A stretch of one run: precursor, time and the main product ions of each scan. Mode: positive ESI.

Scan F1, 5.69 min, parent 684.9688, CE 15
{"mz_array": [684.9601,683.2800,678.0184,668.8124,667.2827,650.3665,649.3225,647.2988,642.9557,642.6283,641.6598,620.8983,600.9227,599.2778,576.7562,576.7474,575.2460,575.2159,559.2213,543.6796,485.7335,474.2245,422.2446,395.8143,308.1359,233.0875,223.1080,110.0735],
 "intensity_array": [1000,545,526,457,541,487,441,433,433,487,487,719,526,743,659,430,487,433,449,479,441,472,627,619,479,611,534,472]}

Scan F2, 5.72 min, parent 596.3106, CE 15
{"mz_array": [591.9642,589.2551,588.3033,586.2538,564.6389,558.9563,548.2873,535.7103,532.2570,530.2189,521.1205,512.3163,507.2615,479.6588,471.6786,469.7583,469.2498,422.3686,415.1910,373.1047,369.0045,352.1894,240.1385,240.0228,235.0797,218.0833,136.0772,111.0724],
 "intensity_array": [527,349,525,411,431,603,527,527,582,767,384,370,363,390,356,1000,521,452,356,404,377,356,479,343,431,343,384,382]}

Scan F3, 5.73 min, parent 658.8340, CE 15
{"mz_array": [649.3212,635.7637,632.3049,629.3372,629.2292,625.9625,609.0104,604.8028,600.9778,563.2867,563.2480,552.1253,547.9124,505.1456,493.7637,446.7005,441.2087,394.4778,363.0919,356.1930,314.1328,270.1121,251.0845,211.1414,208.7988,169.0976,129.1031,110.0732],
 "intensity_array": [380,359,458,399,564,345,387,500,416,359,338,408,507,507,521,486,557,465,366,423,345,394,380,352,394,373,1000,486]}

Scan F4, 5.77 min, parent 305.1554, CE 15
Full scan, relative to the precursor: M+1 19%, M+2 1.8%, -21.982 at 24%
{"mz_array": [305.1561,278.2252,263.1504,261.1024,239.0823,227.8898,223.0270,211.0227,208.9442,207.8736,205.0638,202.1331,202.1096,201.1220,200.2353,200.1171,188.1190,172.9954,159.0765,155.0846,151.0609,142.0207,140.9774,133.0753,133.0627,129.1034,126.0572,110.0718],
 "intensity_array": [1000,19,16,15,19,16,18,21,17,23,15,23,13,16,18,55,15,13,23,26,14,16,15,13,22,19,20,15]}

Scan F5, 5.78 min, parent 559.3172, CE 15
{"mz_array": [559.3158,552.7657,535.2053,530.2437,523.4294,517.7507,517.3912,516.7974,513.1917,510.8665,504.2635,493.7856,492.1335,458.4821,405.0031,404.8654,341.1913,271.1916,252.0518,244.1231,233.0787,217.0565,212.9543,186.1079,185.0947,181.1078,178.0494,110.0769],
 "intensity_array": [1000,350,239,163,181,145,175,145,254,145,254,157,139,139,160,202,278,154,148,157,142,233,199,175,200,154,145,190]}

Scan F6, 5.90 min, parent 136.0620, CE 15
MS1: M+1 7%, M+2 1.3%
{"mz_array": [136.0638,131.0463,127.9268,120.0320,119.0846,119.0350,114.8400,110.0366,109.9786,109.8977],
 "intensity_array": [893,407,1000,407,787,868,759,434,787,407]}

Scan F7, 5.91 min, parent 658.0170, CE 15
{"mz_array": [658.0089,654.8820,651.9490,643.5823,638.2432,635.7720,631.9669,629.3510,629.3355,616.4961,615.2526,599.3270,589.2589,586.6626,585.9930,565.2645,554.3114,554.3002,511.3188,475.4440,451.6969,309.8296,259.1002,230.1135,213.1253,195.1134,153.0655,110.0718],
 "intensity_array": [540,516,748,457,404,377,615,454,515,589,397,391,391,655,675,556,563,1000,470,569,410,371,536,371,450,377,371,530]}

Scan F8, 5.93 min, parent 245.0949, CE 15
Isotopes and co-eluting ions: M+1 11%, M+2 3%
{"mz_array": [229.1305,220.8819,214.1168,202.0937,188.1011,181.9193,181.0075,171.0906,164.1758,162.0210,159.8824,150.0573,147.0558,146.0085,145.0728,144.9051,144.0123,140.9575,135.0212,134.9172,132.9023,130.9104,130.0741,130.0615,128.9999,120.1414,116.0160,112.0293],
 "intensity_array": [246,431,277,277,323,354,308,1000,492,369,215,446,277,415,415,246,385,231,246,369,523,461,492,400,369,246,477,708]}

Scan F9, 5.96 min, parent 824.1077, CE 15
{"mz_array": [824.1142,793.9281,779.4092,671.0448,575.0342,575.0220,563.2415,557.0208,557.0099,495.0530,493.0181,479.0478,478.0570,477.0469,476.0509,461.0805,459.0369,439.1602,421.0251,380.0115,379.0728,379.0126,379.0027,360.9991,281.0353,251.0997,250.0948,136.0630],
 "intensity_array": [553,129,89,231,86,438,86,130,112,141,112,118,169,1000,100,263,442,102,90,163,143,579,122,146,123,103,199,195]}

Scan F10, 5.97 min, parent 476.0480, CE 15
{"mz_array": [476.0483,469.2761,438.2127,437.8958,430.7554,382.0587,380.6996,376.7145,322.0320,299.0544,285.0447,270.0305,259.0664,255.1144,252.1054,249.0207,239.0000,235.0089,228.2397,225.0222,217.0195,211.0105,176.0385,156.0404,141.9856,141.0716,136.0740,129.1035],
 "intensity_array": [1000,60,57,122,70,163,75,60,160,71,60,57,55,104,60,53,103,64,66,59,57,72,53,59,126,52,57,61]}

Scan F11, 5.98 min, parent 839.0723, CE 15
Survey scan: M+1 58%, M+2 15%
{"mz_array": [839.0782,816.8688,801.8584,741.0942,589.9854,572.9863,572.9741,523.2072,494.0224,493.0169,492.0138,483.0689,476.0159,475.0076,474.9496,448.9892,435.9868,418.9885,407.9868,403.9891,401.9905,395.9850,395.0433,394.9814,376.9701,287.9568,250.0934,136.0618],
 "intensity_array": [608,151,151,246,251,301,140,144,452,1000,596,270,170,381,157,195,205,139,139,395,205,186,278,734,432,181,499,376]}

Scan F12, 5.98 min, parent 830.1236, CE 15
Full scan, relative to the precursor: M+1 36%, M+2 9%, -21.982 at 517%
{"mz_array": [830.1237,485.0702,484.0669,483.0638,465.0533,465.0437,461.0872,461.0770,381.1207,381.1140,250.0925,226.9673,142.9473,136.0615],
 "intensity_array": [107,43,198,1000,23,26,21,22,27,41,55,25,31,43]}

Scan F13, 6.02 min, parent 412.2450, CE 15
{"mz_array": [403.0021,380.0140,379.0093,373.6538,361.0005,358.6992,349.0683,326.9258,324.0490,323.0430,296.3294,282.0431,281.0322,262.1082,237.0433,220.1093,210.0348,197.0385,139.0865,137.0641,136.9323,136.0623,126.1051,118.9205,115.0885,110.0705,110.0600,102.0567],
 "intensity_array": [76,71,261,44,120,41,53,43,42,121,54,52,268,75,52,39,39,62,44,73,193,1000,39,101,54,53,45,39]}

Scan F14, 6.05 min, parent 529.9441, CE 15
{"mz_array": [522.8788,522.2188,503.3021,486.7788,469.7437,463.9184,462.7926,458.6599,451.9033,442.2468,433.7343,419.1881,415.1040,376.6764,359.2044,355.1151,348.0629,336.1795,328.9653,301.1866,299.1003,212.0713,193.0987,183.0753,160.1115,139.0827,129.1022,110.0714],
 "intensity_array": [500,377,771,385,394,738,549,377,1000,853,437,475,615,517,451,655,410,377,426,434,492,475,369,360,369,459,447,500]}

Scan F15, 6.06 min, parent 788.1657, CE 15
{"mz_array": [783.3666,753.6876,725.3079,716.3385,662.7946,441.1031,440.1029,439.1046,439.0969,422.0894,397.1022,397.0942,396.0899,361.1386,360.1299,359.1359,350.0784,350.0713,349.0710,348.0694,342.1221,323.1128,250.0965,243.0878,149.1041,137.0650,136.0616,119.0332],
 "intensity_array": [39,36,33,33,40,141,669,179,201,70,36,61,75,66,39,89,96,44,319,516,42,33,63,89,34,175,1000,32]}

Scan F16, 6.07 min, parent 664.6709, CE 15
{"mz_array": [664.6712,656.2424,653.2881,651.2144,646.6077,640.2342,634.7410,632.0048,629.3167,626.9581,608.8406,605.0233,594.2568,587.2442,576.4324,567.2234,545.7125,536.2556,516.6570,515.5936,498.7884,497.7700,437.1477,419.2304,331.0644,179.0289,129.1012,102.0546],
 "intensity_array": [763,458,403,479,521,493,396,403,486,778,548,416,416,405,465,472,597,625,472,507,408,451,1000,659,424,500,715,416]}

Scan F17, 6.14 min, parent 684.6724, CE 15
{"mz_array": [684.6768,670.3286,670.2650,657.0806,652.3618,646.9977,646.6783,646.3441,646.0093,642.6677,641.9513,626.6622,626.3272,624.3163,586.3260,512.0049,511.3201,509.5892,504.5896,477.2384,426.7163,377.7198,266.1501,250.1154,208.1081,170.1043,141.1018,129.1017],
 "intensity_array": [1000,237,179,189,184,139,428,905,707,168,229,478,178,154,413,193,290,185,154,154,141,139,251,336,361,158,152,180]}

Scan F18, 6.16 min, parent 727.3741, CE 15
{"mz_array": [727.3781,727.3647,723.6747,723.5735,699.0413,692.5043,692.2622,683.1569,656.0092,655.6784,655.3526,655.3365,651.6004,639.9999,611.9185,607.0037,538.7086,513.2269,399.0948,357.2203,330.3656,308.1658,297.1543,183.1458,181.0929,169.0992,141.1015,129.1034],
 "intensity_array": [286,455,166,312,171,221,171,174,600,1000,640,550,195,187,190,169,262,227,210,182,203,166,500,295,171,169,390,275]}

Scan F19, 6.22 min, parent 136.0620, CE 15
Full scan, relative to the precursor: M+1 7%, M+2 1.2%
{"mz_array": [136.0639,119.0350],
 "intensity_array": [539,1000]}

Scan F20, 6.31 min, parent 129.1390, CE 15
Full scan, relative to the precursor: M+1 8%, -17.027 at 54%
{"mz_array": [117.0565,112.1117,110.5521,110.4790],
 "intensity_array": [605,1000,500,474]}

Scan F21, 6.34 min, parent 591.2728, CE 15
{"mz_array": [586.6429,577.3116,553.1970,548.7315,527.3312,525.7393,525.2768,500.2075,488.2576,464.1350,430.2591,426.6552,420.1674,419.1196,404.6947,388.1708,381.1639,320.0916,285.0022,267.1067,258.1576,199.0763,197.1252,156.0788,129.1033,120.0810,112.1142,101.0723],
 "intensity_array": [323,283,352,278,278,295,346,295,301,334,302,334,391,314,301,312,301,403,334,283,289,351,310,414,530,1000,272,340]}

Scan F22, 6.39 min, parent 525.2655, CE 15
{"mz_array": [525.2640,515.2444,490.4976,488.3159,481.1991,480.2596,472.2279,437.1089,408.0486,406.1956,405.1605,353.6644,324.0403,308.1346,271.0612,260.8080,231.1481,211.1492,191.0881,181.0957,141.1680,138.0553,136.0732,136.0659,136.0612,129.1035,120.8970,115.0869],
 "intensity_array": [1000,19,19,24,22,38,19,21,27,22,27,23,27,31,51,32,20,22,20,20,20,20,29,33,55,49,21,19]}

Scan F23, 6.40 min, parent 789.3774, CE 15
{"mz_array": [789.3885,789.3705,787.7112,781.2764,780.0359,779.7119,779.6963,779.3698,779.0412,779.0247,770.3674,769.7202,764.1689,740.1650,739.0539,730.2849,727.3125,702.0555,660.6381,639.3427,637.6736,630.3269,612.1531,608.0128,426.1956,391.2046,169.0984,163.0218],
 "intensity_array": [463,670,105,90,179,119,251,1000,238,401,93,168,95,120,87,87,107,92,86,101,89,86,90,98,90,86,87,96]}

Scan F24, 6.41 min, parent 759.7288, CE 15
{"mz_array": [750.3254,731.9080,730.7056,729.8267,728.9581,713.2985,708.3808,706.5295,703.3215,686.4813,685.2327,664.3525,650.5039,603.8498,556.1851,544.8079,527.7790,486.2071,412.7290,411.2141,337.1826,309.1492,283.1426,192.0809,173.0886,169.0993,129.0677,127.0877],
 "intensity_array": [836,473,754,482,509,482,1000,527,600,482,527,673,746,854,482,736,473,563,473,563,464,573,600,482,520,709,509,636]}

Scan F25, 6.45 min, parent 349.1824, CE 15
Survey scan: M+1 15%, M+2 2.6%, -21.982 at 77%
{"mz_array": [349.1824,136.0626],
 "intensity_array": [1000,31]}

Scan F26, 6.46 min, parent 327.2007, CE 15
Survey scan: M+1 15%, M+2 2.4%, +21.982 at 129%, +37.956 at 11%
{"mz_array": [318.6729,303.2126,289.0651,286.7885,278.8987,253.0001,239.1136,237.1268,235.0854,231.1246,222.1205,209.8714,205.1360,204.0324,203.0907,200.0580,199.1044,195.0979,171.0946,165.9988,165.0709,159.9938,157.1060,150.0641,145.1023,133.0876,131.0882,120.0802],
 "intensity_array": [866,661,503,629,456,472,692,583,456,488,456,1000,520,441,441,425,583,646,551,535,456,520,551,503,944,992,583,583]}

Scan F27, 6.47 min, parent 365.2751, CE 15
{"mz_array": [365.2732,349.1431,305.1374,304.2166,304.1388,300.1247,278.1375,262.1242,256.1009,250.1199,231.0685,214.1710,203.2190,198.1091,189.0483,187.0877,182.0624,175.1145,169.0671,153.1341,141.0729,135.0282,129.1426,127.1224,123.0835,113.0878,112.1124,112.0883],
 "intensity_array": [109,311,209,100,109,116,85,116,140,94,107,102,90,131,80,120,80,93,80,80,98,98,118,96,149,82,1000,91]}

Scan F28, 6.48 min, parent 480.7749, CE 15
{"mz_array": [472.7667,466.7018,437.1374,422.6978,422.1651,412.2427,405.1750,399.2379,393.7006,371.2417,369.1715,352.1482,340.1985,324.1430,308.1643,279.1374,277.8380,266.1125,257.0556,227.0306,225.1262,220.1003,220.0670,209.0901,129.1012,120.0813,115.0865,110.0714],
 "intensity_array": [352,464,490,344,385,558,687,455,361,348,422,575,352,361,326,344,421,361,326,447,472,378,344,344,507,447,654,1000]}

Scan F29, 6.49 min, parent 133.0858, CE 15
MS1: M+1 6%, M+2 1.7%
{"mz_array": [119.0360,115.0541],
 "intensity_array": [1000,833]}

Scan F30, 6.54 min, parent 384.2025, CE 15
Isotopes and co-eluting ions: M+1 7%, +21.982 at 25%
{"mz_array": [366.1720,363.1347,341.1150,341.0003,318.1429,307.9749,299.9634,289.8136,280.1717,265.0285,250.1332,237.0951,227.8505,213.0904,190.1731,187.0930,184.0880,183.1236,181.0405,175.0691,151.9104,147.0770,140.0776,138.1315,122.0606,119.0853,115.0860,109.1429],
 "intensity_array": [370,489,478,467,380,370,413,424,391,370,402,511,1000,380,870,370,598,465,380,421,359,728,472,457,815,377,445,380]}

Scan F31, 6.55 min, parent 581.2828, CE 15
{"mz_array": [575.2426,551.6394,539.8037,539.2548,537.2374,530.1838,490.9171,487.2440,486.0352,398.6987,383.8129,379.2000,372.1520,346.6592,341.1441,316.1149,299.0763,239.1114,223.0721,212.0999,202.1139,193.1093,178.0562,163.0874,155.0808,130.0483,120.0804,110.0734],
 "intensity_array": [452,606,570,470,509,452,452,479,470,498,706,461,543,977,651,470,416,442,489,516,443,470,416,434,495,603,452,1000]}

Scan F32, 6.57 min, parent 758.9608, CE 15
{"mz_array": [755.0983,744.6973,714.3069,713.9720,705.5825,690.2089,669.5884,651.9587,651.7587,616.9583,608.5921,586.3001,579.7520,568.2249,472.2184,444.1793,426.6898,403.2034,387.1532,316.1063,240.1377,238.0439,227.0661,217.0858,136.0756,129.1040,129.0992,113.0723],
 "intensity_array": [990,638,735,594,627,627,858,594,660,583,594,737,561,627,572,704,803,605,726,702,649,1000,715,649,902,950,699,572]}

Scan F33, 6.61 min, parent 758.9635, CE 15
{"mz_array": [757.4001,755.5305,754.8521,754.7740,745.2922,745.2518,738.3525,736.9831,734.5177,727.1238,707.1525,698.2568,695.3060,683.3233,678.3386,648.8722,627.6506,596.6342,587.2949,567.7776,483.2184,414.6995,355.1387,345.2675,323.2094,240.1353,143.0855,133.0627],
 "intensity_array": [1000,431,431,949,525,518,431,416,744,431,503,445,482,820,474,431,423,788,562,489,511,409,409,540,401,584,409,496]}

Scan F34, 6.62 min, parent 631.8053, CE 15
{"mz_array": [631.8082,625.4977,625.2979,622.2649,620.4424,617.4777,606.9979,587.0204,583.5834,572.2692,561.9469,561.8004,526.2186,514.8997,497.7581,473.7680,463.1004,454.8936,408.3271,401.0957,361.1804,309.1516,297.0684,227.1091,195.0701,155.0803,129.1021,110.0728],
 "intensity_array": [934,603,405,434,412,412,412,412,419,471,566,632,434,552,456,434,419,875,427,419,412,412,434,404,664,713,1000,474]}

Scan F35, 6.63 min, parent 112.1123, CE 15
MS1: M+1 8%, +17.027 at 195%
{"mz_array": [112.1114],
 "intensity_array": [1000]}

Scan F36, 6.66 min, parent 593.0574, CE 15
{"mz_array": [589.6677,584.5510,576.1481,572.8569,572.2394,568.2942,568.0447,568.0352,560.5800,559.4355,535.5226,502.7597,491.5445,394.8502,355.1875,343.1351,298.1278,286.1808,252.1479,237.1327,205.0953,175.0974,141.1001,141.0643,136.0768,127.1199,120.0791,110.0708],
 "intensity_array": [553,401,664,355,763,369,355,530,369,434,408,474,454,369,355,405,428,467,355,573,421,388,394,414,1000,480,520,451]}

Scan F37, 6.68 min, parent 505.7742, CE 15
{"mz_array": [498.2481,474.9206,462.2337,450.2347,449.7336,445.7092,416.4218,413.1969,399.2719,314.0212,293.1279,278.1427,271.7813,261.1363,241.1406,233.1302,182.0675,172.1103,166.0999,155.0826,153.1019,150.1312,140.0806,129.1032,120.0828,115.0884,110.0721,109.0759],
 "intensity_array": [483,414,353,549,1000,465,474,391,398,391,391,368,361,428,406,376,361,384,536,391,703,376,398,361,526,474,526,459]}

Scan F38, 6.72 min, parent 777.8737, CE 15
{"mz_array": [777.8851,771.0008,770.9771,763.8892,760.0463,740.3584,710.7185,709.9367,709.2945,700.3199,693.8898,690.3035,680.8916,679.6343,664.8304,643.9617,634.2545,631.3327,608.2637,601.9359,600.7630,460.7580,387.1479,353.1484,316.1099,240.1365,136.0780,112.0391],
 "intensity_array": [631,821,750,858,715,846,715,1000,953,690,715,989,643,631,821,631,810,715,631,786,750,738,750,631,798,941,1000,772]}

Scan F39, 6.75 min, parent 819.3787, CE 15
{"mz_array": [819.3835,813.2760,812.8553,812.3752,812.3170,810.0462,809.7169,807.9222,805.0398,804.3724,799.3616,799.3281,798.6923,794.7195,789.3829,785.0308,783.9444,775.3911,775.3456,767.0640,760.8745,748.3289,744.0169,711.3502,636.5714,528.0073,482.2424,399.1250],
 "intensity_array": [1000,75,76,83,96,160,195,102,83,98,79,118,74,88,98,216,76,89,82,151,94,74,75,109,106,78,77,80]}

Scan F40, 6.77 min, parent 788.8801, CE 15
{"mz_array": [788.8759,786.8223,785.3693,784.3931,777.6885,775.3710,774.3524,766.3517,738.4640,725.3890,712.6475,684.5147,675.5862,647.6609,634.3275,587.2720,556.3037,474.2205,463.3304,363.0644,340.1996,325.8691,301.1570,227.0643,156.0793,136.0740,129.1037,101.0705],
 "intensity_array": [1000,218,215,178,212,289,206,240,243,215,252,234,181,271,184,188,169,238,221,181,191,243,169,261,169,212,564,166]}

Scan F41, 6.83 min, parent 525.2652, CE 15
{"mz_array": [525.2675,523.5264,512.7549,512.2656,511.7425,507.5736,490.2267,470.7314,450.2443,426.7188,393.1480,347.9778,347.0928,328.1041,327.2708,309.1297,272.0620,271.0601,248.1096,226.1544,222.1072,156.0686,141.0660,136.0865,136.0759,129.1009,110.0713,102.0536],
 "intensity_array": [1000,363,281,714,281,276,296,322,276,265,265,281,325,276,265,271,292,812,303,260,292,276,452,287,760,733,487,639]}

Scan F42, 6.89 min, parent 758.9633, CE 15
{"mz_array": [758.9575,757.3015,750.3196,743.2484,742.2980,720.1539,699.5389,691.8449,683.3054,636.2940,579.8159,540.2913,531.3928,444.1780,387.1548,387.1440,318.1218,316.1126,286.0989,245.0779,245.0723,240.1340,227.0657,187.0681,185.0920,159.0798,129.1021,126.0545],
 "intensity_array": [657,414,436,419,405,871,486,403,717,563,486,469,409,431,1000,559,430,716,436,521,501,419,977,409,618,628,706,409]}

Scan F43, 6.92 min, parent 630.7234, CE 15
{"mz_array": [630.7230,627.7305,627.6535,618.4559,614.5890,610.7612,610.0312,607.1512,592.9081,589.9916,586.6524,581.5001,571.0955,569.2993,565.2725,534.7311,515.2138,510.3250,504.9239,459.2440,371.1811,252.7371,169.1335,157.0974,143.0800,136.0746,129.1014,110.0710],
 "intensity_array": [1000,599,434,888,487,454,652,915,388,382,480,415,849,401,382,388,409,401,395,474,474,513,507,533,408,421,863,428]}

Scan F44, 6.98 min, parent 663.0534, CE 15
{"mz_array": [659.6591,659.5704,659.3343,658.9517,657.5969,657.3109,655.9391,653.5205,646.7559,646.3354,641.8150,631.9598,631.5820,625.9217,585.9895,577.7916,563.5465,562.2735,537.9236,537.0471,523.2252,508.2833,456.2291,334.0384,293.0982,244.1316,129.1031,110.0705],
 "intensity_array": [135,137,340,142,166,155,184,146,168,271,128,184,164,129,126,157,140,129,149,124,157,195,135,137,184,209,1000,197]}

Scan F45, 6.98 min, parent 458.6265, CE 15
{"mz_array": [455.2715,446.7319,436.1312,428.9093,416.4155,413.2293,389.7096,353.0553,328.1851,314.0549,305.1795,284.0852,275.1244,273.1883,272.1484,270.0550,254.1451,244.1684,232.1291,170.0575,159.0918,136.0624,130.0541,120.0797,115.0882,112.0860,110.0696,104.0517],
 "intensity_array": [510,1000,692,558,490,740,654,740,519,577,635,529,711,596,471,510,510,519,486,817,461,481,535,553,625,606,970,500]}

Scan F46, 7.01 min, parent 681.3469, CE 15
{"mz_array": [681.3368,677.6490,669.3278,669.0742,667.1918,664.8355,660.7760,656.3141,655.9784,654.3613,648.0428,646.6230,642.1232,638.5212,638.3208,638.3043,606.2601,605.6744,571.7394,568.4750,474.2606,434.1933,330.2660,315.1263,180.1123,165.8384,129.1037,123.0466],
 "intensity_array": [446,433,540,401,1000,381,317,464,389,530,480,468,317,306,861,345,339,405,337,500,349,377,353,357,325,357,496,349]}

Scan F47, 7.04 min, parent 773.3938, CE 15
{"mz_array": [770.8011,768.7074,764.9194,764.8868,761.3814,755.3668,749.7408,737.6757,736.6436,733.6624,702.8623,678.6459,661.3177,639.0976,638.7955,629.3185,600.2840,591.9299,587.2446,543.9656,518.2755,424.1088,357.1986,265.0714,240.1353,216.1354,136.0766,129.1016],
 "intensity_array": [418,500,1000,432,432,630,603,459,473,493,473,555,630,452,514,459,473,411,397,624,445,500,411,500,397,404,480,608]}

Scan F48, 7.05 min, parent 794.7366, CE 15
{"mz_array": [792.5939,791.6911,790.9666,787.7047,782.7336,780.9783,780.2781,767.3515,766.3259,763.7756,762.9059,759.3653,729.8691,714.3041,712.9975,711.8762,696.2786,675.6104,674.3768,629.5894,602.2817,469.2143,397.1079,284.1019,158.0900,144.0648,129.1014,116.0714],
 "intensity_array": [740,770,610,750,590,790,770,560,670,1000,710,570,650,760,560,850,660,560,810,770,770,610,690,670,610,620,708,830]}

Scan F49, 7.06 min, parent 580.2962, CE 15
{"mz_array": [573.3953,568.2967,558.7087,558.1874,541.7412,540.0323,538.2709,536.0474,528.7123,519.2762,515.2749,500.4658,496.7773,441.6966,441.2060,437.2502,419.1996,411.4275,388.7113,385.0619,320.1817,213.0658,199.1082,169.0954,136.0762,129.1033,125.0700,120.0817],
 "intensity_array": [396,497,451,1000,424,424,757,389,410,409,514,597,410,424,382,458,410,500,417,590,396,389,472,521,486,437,562,458]}

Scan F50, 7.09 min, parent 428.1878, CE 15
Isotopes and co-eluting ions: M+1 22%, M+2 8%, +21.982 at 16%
{"mz_array": [428.1919,379.2426,256.0753,256.0675,255.0650,252.1569,250.1392,249.1324,249.1228,248.1263,248.1192,237.0538,227.0692,206.1524,203.9804,203.0517,199.0776,172.0437,171.0807,153.0741,137.0262,136.0635,129.1031,123.0599,120.0819,110.0722],
 "intensity_array": [52,25,20,86,1000,26,49,27,50,302,119,33,29,47,28,40,56,24,24,22,29,104,39,23,30,90]}

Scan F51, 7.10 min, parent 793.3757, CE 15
{"mz_array": [793.3712,789.9909,786.9683,784.3279,784.1447,771.7790,769.3685,758.8760,754.3296,744.9905,744.7146,713.8179,711.5761,685.3439,672.1641,634.3677,631.7841,606.2814,560.2904,537.7275,316.1156,258.1084,160.0001,159.0780,155.0795,129.1018,127.0521,110.0711],
 "intensity_array": [654,501,474,364,419,413,501,650,468,540,358,342,468,430,424,562,435,342,435,347,481,364,468,502,413,1000,353,485]}

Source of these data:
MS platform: Waters SYNAPT G2-S
